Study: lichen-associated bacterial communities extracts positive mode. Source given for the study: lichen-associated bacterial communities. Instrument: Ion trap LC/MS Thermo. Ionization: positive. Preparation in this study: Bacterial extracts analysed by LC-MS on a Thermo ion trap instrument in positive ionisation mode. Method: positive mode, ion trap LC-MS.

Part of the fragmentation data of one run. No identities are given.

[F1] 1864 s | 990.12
758.25 999
772.23 530
776.35 233
924.96 223
990.22 223
739.60 165
954.30 61
877.91 51

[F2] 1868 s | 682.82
632.91 999
664.50 867
590.64 761
441.17 656
503.15 600
614.76 565
624.29 518
665.35 464
570.19 435
655.27 401
528.23 362
623.23 343
525.09 293
497.10 250
412.25 223
638.83 193
565.95 146
599.93 106

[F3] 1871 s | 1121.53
990.17 999
890.29 288
878.36 286
1010.14 201
877.62 142
766.06 135
858.14 119
777.93 114
758.12 109
897.92 103
789.96 83
555.07 80
908.09 75
1063.23 68
1089.10 65
1103.48 51
889.37 44
989.52 39
793.42 34
678.19 29
879.31 25
322.11 20
655.30 17
931.46 16

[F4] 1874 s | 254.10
254.00 999
235.05 500
247.88 375
212.91 329
197.92 294
224.98 288
225.97 268
81.04 254
217.36 209
169.08 178
195.06 173
221.05 173
208.20 163
185.21 145
183.95 134
209.68 117
145.07 115
165.82 115
155.27 114
196.82 112
127.07 104
172.26 101
149.23 99
211.90 96
237.08 93
206.51 91
180.01 82
218.88 72
239.63 70
230.59 63
203.04 60
136.99 57
214.25 53
210.94 50
122.84 48
164.72 43

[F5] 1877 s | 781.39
781.72 999
695.30 133
509.98 128
712.88 128
645.33 126
625.17 121
669.88 120
693.11 118
590.82 111
604.85 108
474.93 97
763.73 75
766.34 74
724.43 74
545.09 66
650.86 61
233.88 60
623.45 50
748.96 40
286.31 36
745.41 35
596.47 26
749.71 12
516.29 10

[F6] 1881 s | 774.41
589.63 999
671.10 907
748.22 805
687.20 756
764.16 732
746.57 681
705.79 631
397.02 573
728.25 415
734.10 367
575.01 293
660.34 261
677.61 261
614.68 223
732.15 151
753.78 138
774.66 136
769.92 107
730.26 96
756.41 32

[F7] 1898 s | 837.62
537.29 999
818.80 613
301.12 551
793.36 290
779.08 243
801.05 148
800.37 146
709.14 140
783.38 122
536.50 116
769.58 80
691.70 77
467.02 70
804.97 70
781.36 56
625.09 54
492.09 50
593.20 48
776.70 47
631.65 45
698.26 45
801.79 37
708.16 35
816.59 34
837.86 33
446.48 30
802.57 29
300.51 25
740.30 23
771.70 22
520.96 19
752.80 19
808.29 16
807.52 11
554.27 10

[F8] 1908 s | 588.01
588.32 999
569.41 689
390.18 358
551.42 225
254.07 195
559.54 186
320.35 172
477.23 120
224.95 117
280.92 117
307.90 113
363.44 110
212.82 89
464.22 66
290.19 66
567.22 64
562.81 52
519.67 41
516.10 39
390.89 39
547.56 33
541.26 26
529.07 21
425.17 7

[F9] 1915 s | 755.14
755.18 999
718.78 495
704.58 356
696.51 329
506.49 275
736.64 264
698.26 260
613.06 250
632.92 223
353.25 210
718.16 208
520.93 207
529.07 181
404.95 163
713.78 159
686.21 149
425.98 138
674.52 135
727.67 134
621.24 128
429.77 113
710.36 85
644.37 73
613.70 71
726.35 69
619.02 68
659.41 60
471.21 60
712.16 53
668.24 48
492.87 46
737.51 27

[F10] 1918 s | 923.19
821.80 999
776.14 918
876.65 753
855.24 706
903.90 595
854.17 465
905.49 462
871.70 455
467.10 449
848.36 368
626.03 350
900.51 321
894.54 317
872.91 302
542.19 288
891.20 288
923.24 277
893.76 256
666.32 253
910.94 224
608.62 223
846.62 213
780.32 198
840.97 193
372.91 186
611.04 175
912.43 167
663.44 165
904.71 64
645.37 50

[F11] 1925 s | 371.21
353.10 999
335.15 458
317.08 106
259.10 69
242.92 67
264.95 49
235.22 49
311.35 47
211.20 43
283.18 41
209.19 40
239.11 40
279.24 39
253.07 38
199.07 36
197.16 36
227.08 29
237.06 29
301.13 28
228.76 28
157.19 26
277.06 25
285.01 25
325.21 24
225.19 24
170.91 24
213.10 24
244.86 21
273.15 21
354.08 21
270.87 20
119.28 20
297.03 20
220.86 18
185.10 16
155.07 16

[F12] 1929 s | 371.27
353.13 999
335.14 315
253.11 136
311.06 101
244.73 77
325.12 70
283.11 64
296.93 61
258.89 52
226.87 49
211.09 48
293.05 48
317.08 48
241.03 42
223.08 37
354.17 33
252.29 33
257.19 31
285.05 30
155.93 28
212.60 28
228.88 28
225.39 28
237.15 27
267.03 25
199.12 25
184.98 23
209.23 22
260.94 21
235.07 19
243.01 18
270.66 18
300.77 18
261.75 18
277.24 16
183.52 13

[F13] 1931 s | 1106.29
1106.60 999
1036.81 625
1003.91 259
863.69 154
1038.02 118

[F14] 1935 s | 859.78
841.33 999
731.37 685
857.81 647
813.62 632
746.24 617
739.93 606
802.10 461
801.22 427
791.39 420
834.08 413
647.32 389
589.09 360
855.81 357
790.35 355
527.07 342
322.89 341
305.09 335
828.16 319
573.10 286
732.20 283
587.55 275
564.90 223
501.28 209
775.04 206
823.97 187
838.87 161
537.44 160
859.60 136
830.20 126
772.27 121
830.87 112
840.49 95
842.36 91
723.28 87
599.08 81
848.28 56

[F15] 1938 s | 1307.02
1307.41 999
1276.03 544
1289.26 520
1262.40 334
933.81 283
1189.36 202
946.67 201
1023.05 175
1266.52 157
1045.08 148
564.75 143
1278.14 139
1223.91 138
1178.21 106
871.23 86
1211.53 82
1063.89 68

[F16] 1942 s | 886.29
746.23 999
844.09 550
871.68 496
816.73 449
835.22 400
867.41 351
838.98 341
791.88 330
749.39 315
880.93 293
681.19 287
729.42 285
817.99 282
740.84 266
705.12 259
739.62 252
883.06 246
855.86 240
484.35 236
813.49 234
767.74 222
787.58 218
769.01 204
586.93 185
868.50 177
886.62 176
840.06 171
407.17 155
857.14 152
785.36 142
825.55 140
669.13 131
826.99 126
728.51 125
851.99 125
688.33 122

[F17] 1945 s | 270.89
252.95 999
185.02 434
94.24 251
98.62 241
253.82 196
212.72 165
240.29 147
212.05 131
186.10 129
135.07 129
271.28 125
205.32 122
232.44 105
246.59 95
228.24 88
224.21 77
202.73 75
131.10 64
229.18 56
108.33 49
171.91 47
221.71 45
245.83 44
251.92 41
203.39 40
123.98 38
230.54 31
242.11 30
235.11 28
209.26 28
168.96 27
196.97 26
183.83 25
206.21 21
116.86 17
243.14 16

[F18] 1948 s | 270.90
252.96 999
184.91 862
246.70 403
134.07 382
221.66 370
201.27 350
226.56 350
251.66 283
240.20 281
271.26 266
238.16 254
99.00 245
241.95 236
266.48 232
228.84 228
202.13 205
174.48 203
189.05 172
161.48 163
234.99 135
155.02 133
170.98 133
159.08 105
116.80 104
254.23 104
83.96 97
83.00 95
212.15 93
166.03 89
130.96 56
243.15 52
99.70 47
256.91 44
256.00 40
225.13 30
225.84 30

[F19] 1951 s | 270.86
253.00 999
271.05 603
214.14 388
240.23 308
185.04 278
226.30 267
209.85 266
254.03 263
98.86 257
252.00 253
157.43 237
188.84 192
215.08 175
147.05 154
245.66 152
199.72 140
154.22 133
235.20 129
254.99 123
261.55 118
210.59 116
80.85 114
247.53 112
111.02 110
246.70 100
243.30 91
172.12 90
158.84 81
83.13 74
144.16 74
256.18 67
186.26 61
90.65 57
242.19 56
93.27 56
264.79 53

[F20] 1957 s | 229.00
211.08 999
146.76 688
210.42 524
193.10 470
128.79 287
201.02 257
140.95 176
175.07 164
205.75 142
181.98 109
95.47 105
225.77 96
196.03 89
187.80 88
82.83 87
135.04 84
160.43 83
138.86 79
85.76 76
172.74 75
205.04 58
111.67 57
127.74 54
192.38 52
185.42 51
186.78 49
227.11 47
137.11 46
175.81 46
81.17 42
214.03 39
149.01 36
191.46 35
206.84 32
194.02 29
171.15 25

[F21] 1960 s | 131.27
118.85 999
72.82 386
86.26 325
114.17 190
40.46 152
73.87 136
119.49 131
57.02 101
127.49 81
84.03 52

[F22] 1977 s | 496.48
477.26 999
468.34 823
496.56 638
359.61 458
411.02 454
422.36 454
351.09 415
479.62 408
323.32 355
437.80 340
329.43 326
455.49 306
478.09 273
383.22 255
428.46 246
450.27 227
330.24 210
473.38 210
393.22 206
445.77 187
481.75 184
292.92 166
271.71 154
266.55 153
238.48 151
182.93 130
314.03 126
239.11 119
241.12 112
358.74 107
424.98 89
469.47 87
248.89 72
452.68 72
440.57 63
451.15 62

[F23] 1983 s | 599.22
311.06 999
430.84 620
351.62 301
350.87 171
349.79 67
387.64 65
321.60 50
348.94 49
319.52 39
510.88 37
317.78 35
310.17 34
369.80 25
328.32 23
324.76 20
338.62 18
599.02 14
341.61 12
383.82 11
263.10 11

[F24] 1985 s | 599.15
310.98 999
351.67 456
350.95 379
430.96 166
349.85 53
195.90 50
553.40 44
346.80 43
533.08 42
352.60 41
327.42 39
430.07 37
315.84 34
525.06 32
551.60 32
599.43 28
334.63 25
323.13 20
520.21 18
383.04 16

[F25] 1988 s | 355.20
337.18 999
319.18 659
241.08 617
227.02 520
213.06 480
199.01 372
245.11 322
209.14 300
272.90 263
211.14 198
295.13 179
175.30 167
255.08 165
244.41 162
254.41 129
158.97 127
277.18 122
259.09 118
193.02 117
188.88 115
160.82 111
186.98 105
221.09 102
144.98 101
146.95 100
299.13 98
205.25 91
246.83 86
243.14 82
215.40 79
105.05 74
284.73 71
313.03 70
201.10 70
229.07 67
162.46 66

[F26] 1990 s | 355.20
319.20 999
337.17 857
227.02 719
241.13 716
212.99 592
244.96 399
254.97 381
198.98 343
209.15 340
222.91 256
295.09 224
273.04 207
157.22 196
185.15 170
180.64 129
313.13 120
175.07 118
336.53 105
145.22 105
251.20 104
277.14 102
258.94 101
309.23 100
118.93 97
196.93 97
187.13 93
134.90 87
267.43 86
189.13 81
131.02 79
105.12 78
239.29 77
287.01 76
166.98 74
229.20 74
183.18 73

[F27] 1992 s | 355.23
337.17 999
209.09 554
319.20 544
199.08 521
258.95 422
213.04 393
245.04 389
226.81 359
241.05 259
255.14 226
295.01 201
119.11 197
120.92 166
223.03 164
189.11 160
239.16 159
145.06 142
215.20 132
210.83 129
184.91 128
273.24 125
254.35 122
262.58 121
281.00 111
225.25 109
299.03 105
227.46 99
134.93 94
201.23 84
147.03 82
219.12 82
159.12 82
251.03 79
249.23 77
309.04 76
187.12 75

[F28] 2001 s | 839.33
431.21 999
468.17 164
821.14 164
471.84 154
428.00 127
444.24 108
377.31 84
469.33 64
452.90 58
459.67 57
451.90 53
443.29 49
470.77 41
301.03 35
487.29 31
447.41 31
461.06 26
803.36 20
464.62 20
318.95 16

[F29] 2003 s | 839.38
431.14 999
448.83 303
301.67 146
455.87 138
538.18 120
470.75 118
300.82 89
447.46 81
803.68 66
453.22 61
471.61 56
476.62 56
283.08 54
266.01 48
821.02 48
704.11 37
440.01 34
353.37 30
500.72 26
431.85 23
377.13 20
413.24 20
459.50 19

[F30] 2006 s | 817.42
799.34 999
798.33 764
780.93 631
745.04 461
788.41 438
800.34 377
373.18 377
461.68 374
426.25 342
502.74 312
817.37 311
815.23 297
813.80 249
325.15 216
451.26 214
444.87 208
755.02 201
716.24 189
415.08 187
406.16 185
762.25 171
576.37 170
443.49 161
390.14 160
410.75 147
747.99 143
633.75 142
409.12 128
499.28 123
408.00 122
358.30 120
785.23 116
343.33 116
467.21 111
688.81 109
319.19 104

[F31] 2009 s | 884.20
493.10 999
453.46 724
452.77 563
494.04 280
435.21 221
882.59 208
855.82 193
475.55 161
837.58 153
848.60 128
700.47 126
865.44 115
463.92 109
487.17 108
413.38 99
884.23 97
878.50 92
496.14 92
760.13 85
866.59 83
490.85 79
806.29 75
492.41 68
647.73 61
454.44 60
473.88 58
656.15 57
846.91 55
327.81 52
469.50 46
599.96 44
809.46 43
658.49 42
839.57 41
845.68 39
447.94 39

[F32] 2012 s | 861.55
453.20 999
842.75 283
323.10 124
843.67 124
815.13 111
747.91 107
493.53 106
793.15 100
861.42 71
825.31 70
435.31 62
817.15 61
766.39 61
732.29 60
406.87 59
535.11 57
475.71 57
822.34 53
471.20 50
768.13 48
477.55 47
735.28 46
559.80 44
323.96 43
802.32 43
711.43 42
608.29 42
491.51 42
474.96 42
445.82 38
524.60 35
725.81 32
760.96 32
459.13 29
794.20 28
829.44 28

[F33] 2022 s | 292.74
274.99 999
249.08 499
123.08 307
168.98 290
233.15 234
250.74 207
247.10 189
231.21 187
188.97 183
125.00 129
135.03 111
163.04 96
228.95 90
264.84 79
152.93 75
183.18 74
256.66 61
146.98 58
201.10 51
151.04 51
208.71 45
96.75 44
210.53 40
202.92 37
186.71 29
275.63 27
269.23 27
260.96 26
185.48 26
268.40 25
136.82 24
292.35 23
218.94 22
246.16 20
149.12 19
121.11 19

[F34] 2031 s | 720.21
720.36 999
466.34 466
311.01 433
683.95 239
350.49 222
677.36 216
673.59 186
445.86 183
442.29 150
645.87 148
701.99 146
651.32 134
351.43 132
486.01 130
599.70 126
683.29 118
689.97 114
452.11 110
431.25 107
320.19 92
669.87 85
658.47 71
487.56 70
697.31 65
470.21 65
536.88 65
345.13 65
717.55 63
642.71 56
652.10 54
432.00 49
412.98 47
646.48 47
641.47 42
478.28 36
657.30 35

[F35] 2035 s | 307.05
307.17 999
289.06 677
256.99 586
262.04 516
260.83 466
283.64 372
273.96 320
205.15 284
290.15 281
264.72 267
239.12 254
233.36 208
278.03 204
242.33 203
276.97 180
286.18 171
121.36 158
247.84 157
254.10 145
199.40 136
250.40 131
271.20 130
280.43 126
211.23 122
221.21 114
287.97 110
302.84 107
248.97 87
173.01 75
136.82 67
265.58 66
251.09 57
225.01 45
218.05 45
226.85 32
301.83 27

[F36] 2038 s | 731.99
713.66 999
724.61 722
681.06 615
718.99 563
572.79 531
660.03 505
618.58 436
636.10 403
689.29 373
657.13 356
714.35 337
621.68 334
663.19 323
695.15 311
518.96 306
501.96 290
478.22 258
619.88 253
603.34 252
558.29 239
604.72 228
661.38 221
700.51 188
479.88 183
417.43 161
532.23 159
353.16 151
489.39 150
675.67 96
490.70 91
606.72 71
587.73 60
399.12 57
703.05 49
524.75 43

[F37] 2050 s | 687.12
355.14 999
395.04 418
395.78 194
390.92 169
394.14 135
643.37 81
607.45 77
657.62 76
386.65 64
589.50 63
382.76 57
388.55 57
392.94 50
361.86 45
253.01 42
644.04 31
405.31 31
626.21 31
502.76 29
495.61 25
316.97 25
367.26 22
663.35 20
584.89 19
573.91 16
389.82 16
651.37 11
389.21 11
199.01 11

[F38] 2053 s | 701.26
701.48 999
673.11 672
655.96 557
618.26 331
680.77 240
657.52 224
699.64 209
599.02 200
616.45 195
626.59 184
468.23 179
698.17 176
669.25 170
628.03 156
625.27 147
517.97 141
519.06 126
317.20 123
473.24 111
646.93 110
620.21 108
506.16 103
665.28 101
496.85 99
427.51 96
545.71 96
631.72 96
596.49 90
286.40 87
641.55 77
499.11 73
586.36 70
488.70 60
644.36 52
543.22 50
642.15 41

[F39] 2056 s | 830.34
762.12 999
797.60 580
646.24 394
721.95 300
368.76 205
767.49 200
770.21 183
562.32 173
539.89 165
760.52 164
701.90 163
354.89 162
582.31 132
800.18 124
411.35 124
731.12 122
664.26 121
537.22 118
635.84 114
809.62 113
772.33 103
791.61 95
694.45 92
659.11 83
575.48 83
608.79 82
506.49 78
564.68 75
823.15 71
655.29 68
611.77 66
796.42 65
632.49 61
702.69 54
444.30 52
717.15 50

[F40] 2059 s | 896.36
821.71 999
860.26 675
815.17 551
817.51 527
853.26 519
835.32 483
836.35 464
841.70 453
775.30 397
896.33 387
536.64 359
500.14 355
816.32 345
797.59 344
556.31 256
872.82 241
839.07 234
570.04 233
373.09 216
614.26 205
560.84 201
409.44 200
867.72 199
837.37 197
328.06 192
326.98 192
863.84 191
877.98 168
629.43 164
711.51 160
777.41 160
299.06 156
621.17 143
563.34 122
778.94 120
866.30 116
